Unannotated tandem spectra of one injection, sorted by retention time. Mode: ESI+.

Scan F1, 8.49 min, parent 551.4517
strong (>30%): 173.1530 231.1956 539.9114 540.4143 542.3892 542.8970 548.4280 548.9265 549.4286
medium (5-30%): 115.1113 174.1567 214.1556 540.9149 543.3940

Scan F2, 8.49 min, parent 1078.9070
strong (>30%): 117.0926 123.9420 159.1310 173.1527 289.2399 321.2390 365.1345 519.3342 637.4506 664.4197 797.5252 1061.8092 1062.7933 1063.7498

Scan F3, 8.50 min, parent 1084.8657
strong (>30%): 1079.8413 1080.8228 1081.8263 1082.8364
medium (5-30%): 105.0702 163.0726 199.1151 321.2426 369.2719 444.2226 603.3632 659.4785 732.0988 799.5140

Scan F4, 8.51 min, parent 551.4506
strong (>30%): 173.1539 231.1960 539.9120 540.4155 542.3872 542.8920 548.4267 548.9278 549.4278
medium (5-30%): 115.1118 269.7202 540.9113 541.4196 549.9277

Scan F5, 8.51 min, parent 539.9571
strong (>30%): 115.1107 117.0911 173.1523 214.1523 233.1746 241.1983 243.1753 269.7166 270.2182 298.7388 405.3182
medium (5-30%): 231.1963 289.2355 538.4336

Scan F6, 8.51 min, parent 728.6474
strong (>30%): 133.0845 174.1437 205.1014 337.1054 711.3965 711.5546 726.5651
medium (5-30%): 157.1059 171.1032 177.1211 404.2857 483.4315 671.0730 725.6202

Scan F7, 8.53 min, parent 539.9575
strong (>30%): 115.1112 173.1543 231.1938 233.1748 269.7199
medium (5-30%): 117.0917 185.1350 214.1554 241.2029 243.1752 270.2247 298.7400 327.7566 405.3210

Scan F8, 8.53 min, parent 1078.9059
strong (>30%): 114.9308 115.1072 116.1190 117.0930 173.1554 191.0459 232.1988 233.1801 347.2837 350.1931 541.3704 881.9553 1013.0005 1077.3933

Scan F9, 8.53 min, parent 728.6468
strong (>30%): 107.0892 109.0610 111.0448 163.1136 221.1377 227.1249 337.1035 365.1396 386.3678 453.2440 483.3729 514.3716 568.4979 712.5594

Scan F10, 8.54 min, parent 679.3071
strong (>30%): 337.1056 365.1365 366.1396
medium (5-30%): 338.1049 667.5378 677.4833
weak (<5%): 217.1436 262.8135 305.8765 317.2251 339.1130 369.2722 591.4773 650.4676

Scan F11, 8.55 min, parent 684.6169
strong (>30%): 133.0861 415.2537 667.5380
medium (5-30%): 161.1161 177.1095 221.1407 265.1630 272.1848 338.1119 366.1373 367.1453 668.5455 669.5360 681.5765

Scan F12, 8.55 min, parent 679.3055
strong (>30%): 337.1049 365.1360
medium (5-30%): 283.2622 338.1088 339.1104 366.1389 367.1445
weak (<5%): 101.0598 125.0980 166.8776 580.4373 667.5245 675.4734 677.4554

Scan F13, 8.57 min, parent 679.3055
strong (>30%): 337.1038 365.1365
medium (5-30%): 338.1064 366.1389 367.1409
weak (<5%): 243.0995 283.2609 677.4470 677.4629 677.5357

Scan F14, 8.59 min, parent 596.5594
strong (>30%): 579.4790
medium (5-30%): 99.1145 177.1116 221.1366 265.1638 327.2027 341.3466 342.3406 385.3624 386.3713 535.4862 561.4070 580.4902 581.4878

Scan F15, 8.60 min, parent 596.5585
strong (>30%): 579.4847
medium (5-30%): 133.0861 177.1096 221.1366 297.3172 323.2278 327.2016 341.3441 365.1318 385.3638 575.9097 580.4845 581.5024 593.4225

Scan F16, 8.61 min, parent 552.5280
strong (>30%): 535.4540 536.4598
medium (5-30%): 127.0759 127.1117 155.1781 173.1515 205.8938 214.1587 258.1511 272.6998 283.1772 341.3419 385.3679 537.4572

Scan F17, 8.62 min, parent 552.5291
strong (>30%): 535.4549
medium (5-30%): 133.0853 178.1158 185.1458 235.1692 239.1526 283.1756 284.1711 317.0938 341.3394 536.4565 537.4555 550.6321 550.9086

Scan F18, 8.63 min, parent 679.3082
strong (>30%): 337.1040 365.1351
medium (5-30%): 338.1083 366.1387 367.1415 677.4580
weak (<5%): 153.9865 213.1687 283.2662 336.1171 337.1513 381.2313 521.4112 677.5078

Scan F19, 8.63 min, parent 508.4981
strong (>30%): 491.4305 492.4327
medium (5-30%): 89.0590 133.0851 155.1786 177.1099 221.1377 227.1770 239.1495 341.3343 386.3752 429.2815 486.7022 493.4371

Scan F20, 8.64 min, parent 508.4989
strong (>30%): 239.1481 491.4305 492.4294
medium (5-30%): 133.0856 135.0967 177.1100 191.1118 197.2343 209.1186 341.3404 370.9857 465.4047 493.3988 493.4315

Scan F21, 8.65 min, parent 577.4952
strong (>30%): 568.9333 569.4327
medium (5-30%): 173.1498 227.1989 233.0791 243.1758 269.7205 298.7398 338.1115 365.1353 366.1369 569.9468 571.4156 571.9137

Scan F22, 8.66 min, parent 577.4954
strong (>30%): 568.9319 569.4380 569.9324 571.4034
medium (5-30%): 115.1119 117.0920 173.1539 231.1964 233.1773 269.7196 570.4339 571.9127 572.4131 574.4795

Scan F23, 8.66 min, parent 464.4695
strong (>30%): 447.4047 448.4070
medium (5-30%): 119.0879 133.0856 142.1681 151.0970 195.1235 239.1437 253.2966 337.1005 341.3403 342.3409 444.3235 462.3352

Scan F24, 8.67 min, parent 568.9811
strong (>30%): 115.1130 173.1526 269.7139 270.2209 298.7360 405.3242 567.4377
medium (5-30%): 231.1936 233.1740 270.7303 289.2449 327.7613 329.2673 463.3636

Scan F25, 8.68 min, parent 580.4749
strong (>30%): 569.4348 577.4475 577.9485 578.4497
medium (5-30%): 115.1117 117.0911 173.1551 174.1568 231.1944 568.9340 569.9352 571.4092 571.9163 578.9523

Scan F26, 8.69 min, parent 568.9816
strong (>30%): 115.0758 115.1107 117.0896 173.1536 174.1563 175.1333 214.1544 231.1947 233.1741 243.1769 269.7180 270.2210 298.7362 330.2372

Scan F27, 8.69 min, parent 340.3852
strong (>30%): 105.0333 163.0756 338.1089
medium (5-30%): 226.9495 304.1577 313.0603 321.1964 327.8005

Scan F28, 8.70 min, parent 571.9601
strong (>30%): 115.1108 173.1529 175.1351 231.1951 269.7175 301.2176 568.9308 569.4344 569.9379
medium (5-30%): 117.0910 272.1998 301.7210 327.7647 337.1025

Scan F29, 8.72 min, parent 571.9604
strong (>30%): 115.1109 173.1538 231.1959 233.1740 568.9376 569.4315 569.9368
medium (5-30%): 117.0916 241.2033 243.1751 249.2092 269.7224 272.1994 301.7268

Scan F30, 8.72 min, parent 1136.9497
strong (>30%): 129.0761 173.1532 231.1939 307.2479 337.1021 365.1193 438.8334 671.8973 736.3548 1030.4189

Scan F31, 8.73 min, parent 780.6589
strong (>30%): 115.1107 117.0880 121.1053 175.1331 233.1742 337.1051 365.1387 366.1396 772.0774
medium (5-30%): 173.1584 283.2631 503.3609 777.5771 778.6682

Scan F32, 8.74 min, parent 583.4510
strong (>30%): 579.9267 580.4281 580.9266 581.4322
medium (5-30%): 173.1541 232.1937 233.1748 243.1750 272.1963 301.2157 571.4140 571.9144 572.4124 581.9257

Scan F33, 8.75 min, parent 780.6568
strong (>30%): 117.0919 365.1339
medium (5-30%): 115.1115 173.1546 185.1316 233.1744 243.1073 283.2618 337.1051 366.1379 772.0715 772.5804 777.6000 778.9260

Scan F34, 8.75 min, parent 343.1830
strong (>30%): 105.0332 163.0757
medium (5-30%): 106.0341 128.9495 162.9455 164.0777 191.0071 239.1740 260.8732 261.1173 302.0217 313.1936 341.2687 341.3585

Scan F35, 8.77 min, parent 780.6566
strong (>30%): 365.1345
medium (5-30%): 101.0956 117.0901 173.1513 175.1340 197.1559 231.1954 255.2295 283.2682 325.2027 339.2077 366.1367 543.3883 778.6756

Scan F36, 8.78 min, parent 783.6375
strong (>30%): 365.1349 366.1365 780.5930 781.0959 781.5970
medium (5-30%): 115.1113 117.0928 173.1523 175.1346 231.1965 233.1765 337.1030 487.3267 782.0939

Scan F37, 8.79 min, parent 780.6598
strong (>30%): 365.1363
medium (5-30%): 115.1108 116.1145 117.0928 173.1523 175.1346 233.1730 283.2644 298.7379 366.1381 369.2564 395.2459 772.0823 778.6682

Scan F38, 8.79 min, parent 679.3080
strong (>30%): 337.1035 365.1359
medium (5-30%): 338.1076 366.1392 367.1377
weak (<5%): 199.1660 227.2010 283.2632 284.2716 321.2637 663.4577 676.6015 677.4771 677.6136

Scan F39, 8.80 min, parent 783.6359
strong (>30%): 365.1359 780.5909 781.0955 781.5940
medium (5-30%): 115.1117 117.0940 173.1521 175.1344 231.1942 289.2376 337.1025 366.1397 617.4644 782.0921

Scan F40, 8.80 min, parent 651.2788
strong (>30%): 337.1024
medium (5-30%): 338.1075 339.1116 411.3736 649.4684
weak (<5%): 117.0720 250.1888 283.8025 290.7170 369.1571 429.3761 582.4192 639.4445 647.4864

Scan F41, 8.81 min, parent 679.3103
strong (>30%): 337.1039 365.1362
medium (5-30%): 338.1067 366.1390
weak (<5%): 283.2618 367.1353 677.4644 677.6090

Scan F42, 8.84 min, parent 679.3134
strong (>30%): 337.1052 365.1357 366.1386
medium (5-30%): 283.2608 338.1105 367.1396
weak (<5%): 167.0033 231.1975 244.1098 395.3568 676.5036 677.4630 677.5590

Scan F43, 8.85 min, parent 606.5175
strong (>30%): 115.1134 117.0902 173.1553 231.1942 298.7341 365.1367 597.9539 598.4553 598.9569 599.4599 600.4265 600.9301
medium (5-30%): 267.1577 337.1068

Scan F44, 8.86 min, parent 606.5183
strong (>30%): 173.1540 231.1945 597.9536 598.4562 600.4376
medium (5-30%): 115.1107 117.0904 175.1328 233.1740 327.7599 365.1375 598.9557 599.4542 600.9327

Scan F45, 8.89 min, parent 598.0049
strong (>30%): 115.1128 173.1540 231.1947 233.1763 243.1780 269.7190
medium (5-30%): 117.0906 175.1315 241.2010 270.2167 289.2416 298.7399 299.2435 317.1732

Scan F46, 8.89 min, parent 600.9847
strong (>30%): 115.1117 117.0890 173.1541 214.1559 233.1755 429.2820 597.9547 598.4564
medium (5-30%): 175.1301 231.1914 270.2240 327.7597 598.9521 599.4280

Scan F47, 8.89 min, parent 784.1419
strong (>30%): 365.1359 780.5915 781.0974 781.5974
medium (5-30%): 115.1113 117.0922 173.1544 233.1753 366.1392 772.0822 772.5898 773.0825 782.0950 782.6060

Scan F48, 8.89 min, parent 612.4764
strong (>30%): 608.9459 609.4466 609.9490
medium (5-30%): 173.1527 214.1572 243.1761 600.4351 600.9334 601.4335 610.4496 610.9464
weak (<5%): 231.1962 423.3627 601.9368

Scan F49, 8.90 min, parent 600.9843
strong (>30%): 173.1525 231.1940 365.1342 597.9550 598.4548 598.9522
medium (5-30%): 115.1120 214.1530 233.1747 243.1735 269.7205 272.1948 289.2335 599.4496

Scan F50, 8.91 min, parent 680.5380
strong (>30%): 337.1058 365.1350
medium (5-30%): 327.0789 338.1118 366.1382 383.1400 439.2034 440.2018 496.2616 607.3870 663.4541 664.4561
weak (<5%): 495.2618 665.4612

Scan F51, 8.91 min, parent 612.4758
strong (>30%): 608.9452 609.4479 609.9477 610.4537
medium (5-30%): 115.1107 173.1523 214.1550 369.2595 600.4326 600.9290 601.4322 610.9570
weak (<5%): 301.2175 601.9388

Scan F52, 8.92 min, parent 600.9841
strong (>30%): 173.1538 231.1934 597.9531 598.4534
medium (5-30%): 115.1113 117.0919 214.1551 233.1754 269.7188 272.1964 298.7396 365.1372 598.9564 599.4490

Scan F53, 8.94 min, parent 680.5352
strong (>30%): 337.1053 365.1360 663.4529
medium (5-30%): 327.0776 338.1057 366.1398 383.1400 384.1448 439.2039 495.2672 664.4584
weak (<5%): 328.0806 367.1391 440.2034

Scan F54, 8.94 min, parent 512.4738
strong (>30%): 193.1206 211.1323
medium (5-30%): 105.0701 113.0585 119.1072 131.0965 133.1020 137.0959 176.1169 177.1263 181.1309 194.1327 195.1333 212.1326

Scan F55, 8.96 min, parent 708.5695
strong (>30%): 365.1355 366.1388
medium (5-30%): 367.1436 383.1409 439.2017 663.4551 664.4542
weak (<5%): 327.0798 328.0805 384.1468 440.2048 495.2666 665.4601

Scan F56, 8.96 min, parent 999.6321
strong (>30%): 337.1048
medium (5-30%): 107.0892 338.1081 339.1119 425.1313 495.2770 633.4312 685.4355 686.4323 704.4930
weak (<5%): 336.2959 559.2748 663.4330 664.4711

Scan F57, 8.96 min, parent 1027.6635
strong (>30%): 365.1355
medium (5-30%): 366.1404 685.4323
weak (<5%): 122.0348 243.1013 367.1414 445.7576 495.2460 497.2685 551.3290 664.4556 686.4335 785.5607 1024.6599

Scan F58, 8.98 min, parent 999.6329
strong (>30%): 337.1042
medium (5-30%): 338.1067 339.1069 685.4317 686.4316
weak (<5%): 225.0424 232.0575 323.1195 333.1566 334.2134 336.1681 377.2111 383.1344 997.8191

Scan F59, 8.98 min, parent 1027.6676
strong (>30%): 365.1347
medium (5-30%): 366.1382 685.4293 686.4488
weak (<5%): 243.0998 279.2258 365.7740 439.2139 440.1993 471.7479 559.3591 607.4379 664.4619 665.4631

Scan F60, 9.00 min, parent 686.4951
strong (>30%): 157.1228 175.1290 215.1627 273.2083 319.7477 665.4574 666.4666
medium (5-30%): 95.0867 158.1293 340.1184 378.7884 385.1453 677.5005 684.6443

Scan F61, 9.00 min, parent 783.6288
strong (>30%): 780.5940 781.0939 781.5945
medium (5-30%): 115.1125 116.0825 173.1518 174.1556 231.1965 365.1359 772.5811 782.0912
weak (<5%): 233.1785 366.1375 387.2639

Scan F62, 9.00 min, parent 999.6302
strong (>30%): 337.1049
medium (5-30%): 338.1094 339.1096 371.1005 685.4354 686.4453
weak (<5%): 192.9411 223.0635 290.6901 329.2563 335.7346 337.2007 689.4657 996.5702

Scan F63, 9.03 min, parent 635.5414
strong (>30%): 115.1093 173.1543 175.1306 231.1986 283.2630 337.1005 365.1345 603.4987 626.9722 627.4735 629.4565 632.5730 633.4167 633.4747

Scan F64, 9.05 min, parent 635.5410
strong (>30%): 173.1520 626.9743 627.4774
medium (5-30%): 115.1110 116.1147 231.1983 283.2602 627.9803 628.4808 629.9568 630.4529 632.5322 633.4777 633.5228

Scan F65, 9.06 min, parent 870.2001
strong (>30%): 173.1535 867.6572 868.1575 868.6533
medium (5-30%): 117.0886 135.1014 141.1151 231.1955 255.2299 272.7163 395.3611 423.3461 617.5132 778.4944

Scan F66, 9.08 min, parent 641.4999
strong (>30%): 637.9653 638.4695 638.9674 639.4761
medium (5-30%): 173.1537 214.1532 629.4505 629.9493 630.4524 639.9719
weak (<5%): 117.0894 243.1759 301.7146 639.1491

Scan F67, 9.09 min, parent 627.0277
strong (>30%): 115.1126 173.1541 269.7184
medium (5-30%): 214.1561 231.1961 233.1782 243.1768 270.2239 298.7397 299.7446 327.7649 423.3565 619.7880 624.7871

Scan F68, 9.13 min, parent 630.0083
strong (>30%): 115.1120 173.1537 231.1953 233.1736 243.1757 626.9752 627.4783 627.9774
medium (5-30%): 117.0918 214.1533 269.7186 272.1960 298.7393 301.2204

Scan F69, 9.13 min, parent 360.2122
strong (>30%): 163.0759
medium (5-30%): 105.0331 106.0356 164.0793 165.0811
weak (<5%): 107.9674

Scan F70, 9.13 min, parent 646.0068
strong (>30%): 255.2279 269.2486 337.1020 365.1396 411.3640 637.9489 641.9490 642.4481 643.1287 643.4585 644.4819
medium (5-30%): 173.1549 215.1414 270.2166

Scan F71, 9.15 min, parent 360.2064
strong (>30%): 163.0758
medium (5-30%): 105.0336 164.0787
weak (<5%): 106.0365

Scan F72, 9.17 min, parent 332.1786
strong (>30%): 105.0337 149.0593
medium (5-30%): 106.0431 123.1111 150.0623 151.0670 208.0531 227.1949 295.1907 315.1777
weak (<5%): 219.1374 329.9057 330.3103

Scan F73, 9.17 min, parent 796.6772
strong (>30%): 227.2003
medium (5-30%): 95.0828 123.0846 141.1126 173.1454 199.1692 228.2048 269.7135 337.1057 365.1380 380.2871 631.4707 793.6005 795.0713

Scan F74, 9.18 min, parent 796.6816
strong (>30%): 227.2014
medium (5-30%): 93.0715 124.1146 141.1145 199.1682 217.1143 233.1673 255.2345 283.8661 303.8939 500.4476 598.4697 793.5571 795.1739

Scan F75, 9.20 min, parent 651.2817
strong (>30%): 337.1046 338.1086
medium (5-30%): 339.1079
weak (<5%): 235.0323 279.2194 307.2027 309.1678 366.1392 384.2642 631.5464 648.5330 649.3978 649.5004 649.5434

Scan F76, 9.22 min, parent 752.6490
strong (>30%): 227.2009
medium (5-30%): 121.0989 191.1834 199.1755 228.2051 229.1625 255.2310 269.2603 277.1968 279.1897 283.2621 309.1470 750.5999 750.6613

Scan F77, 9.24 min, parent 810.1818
strong (>30%): 227.1997 283.2631 365.1364 366.1445 808.6672
medium (5-30%): 115.1090 117.0911 173.1537 214.1602 233.1717 255.2320 284.2691 807.5709 808.0406

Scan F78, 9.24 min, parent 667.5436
strong (>30%): 664.5078 665.0125
medium (5-30%): 101.1031 115.1139 117.0944 173.1526 326.2010 337.1054 365.1381 655.9913 656.4974 657.0044 665.5103 666.0068

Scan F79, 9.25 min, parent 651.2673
strong (>30%): 337.1051
medium (5-30%): 338.1062 339.1072 379.2523
weak (<5%): 203.1588 249.1307 256.2447 259.1715 336.0266 361.2375 380.2569 396.3747 411.3658 463.3786

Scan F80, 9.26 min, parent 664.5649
strong (>30%): 117.0908 173.1535 289.2412 365.1352 655.9967 656.4943 658.4641
medium (5-30%): 115.1126 175.1350 231.1979 233.1766 661.9702 662.1580 662.5301

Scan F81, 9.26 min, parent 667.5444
strong (>30%): 664.5104 665.0099 665.5129
medium (5-30%): 115.1115 117.0915 173.1538 175.1297 269.7149 325.1996 655.9956 656.4981 656.9987 659.4736 666.0183

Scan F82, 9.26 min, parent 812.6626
strong (>30%): 809.6165 810.1184 810.6200
medium (5-30%): 115.1127 173.1550 177.1079 231.1998 283.2587 365.1377 366.1367 808.6815 809.7065 811.0797 811.1275

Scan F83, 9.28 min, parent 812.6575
strong (>30%): 809.6149 810.1179 810.6124
medium (5-30%): 117.0909 173.1520 174.1603 175.1351 233.1757 283.2610 337.1019 365.1385 366.1374 801.0826 811.1210

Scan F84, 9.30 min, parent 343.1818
strong (>30%): 105.0333 163.0751
medium (5-30%): 106.0361 141.1125 164.0786 209.1068 223.1255
weak (<5%): 328.0448

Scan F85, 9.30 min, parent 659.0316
strong (>30%): 173.1537 174.1575 655.9935 656.4988 656.9991
medium (5-30%): 115.1119 231.1935 233.1750 243.1794 269.7161 272.1954 291.2141 401.2322 657.4752

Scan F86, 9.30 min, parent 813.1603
strong (>30%): 115.1107 173.1535 365.1342 809.6141 810.1162 810.6183 811.1169
medium (5-30%): 117.0901 157.1232 233.1752 283.2580 366.1364 429.2770 811.6251

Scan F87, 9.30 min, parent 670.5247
strong (>30%): 666.9873 667.4901 667.9922
medium (5-30%): 173.1528 231.1959 658.4725 658.9753 668.4909
weak (<5%): 115.1111 117.0905 272.1983 371.2407 659.4722 668.9989

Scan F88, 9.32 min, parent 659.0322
strong (>30%): 173.1528 231.1949 233.1736 655.9934 656.4951 656.9993
medium (5-30%): 115.1113 117.0911 269.7186 283.2617 298.7365 309.2780 328.2658 657.4898

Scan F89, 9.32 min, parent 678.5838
strong (>30%): 337.1052 365.1356
medium (5-30%): 338.1068 366.1370 674.9745
weak (<5%): 283.2618 339.1144 367.1405 675.4730 676.4962

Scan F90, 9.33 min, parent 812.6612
strong (>30%): 809.6145 810.1145 810.6186
medium (5-30%): 115.1132 117.0912 173.1548 233.1731 283.2645 284.2683 365.1345 366.1400 543.3875 808.6809 811.1201

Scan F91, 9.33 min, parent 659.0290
strong (>30%): 115.1117 173.1537 231.1958 269.7158 299.2412 309.2791 656.0001 656.5022 656.9947
medium (5-30%): 117.0890 298.7425 327.7573 347.2796 657.4973

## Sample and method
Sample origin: Homo sapiens
Mass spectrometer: maXis
Run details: material: skin swab
Data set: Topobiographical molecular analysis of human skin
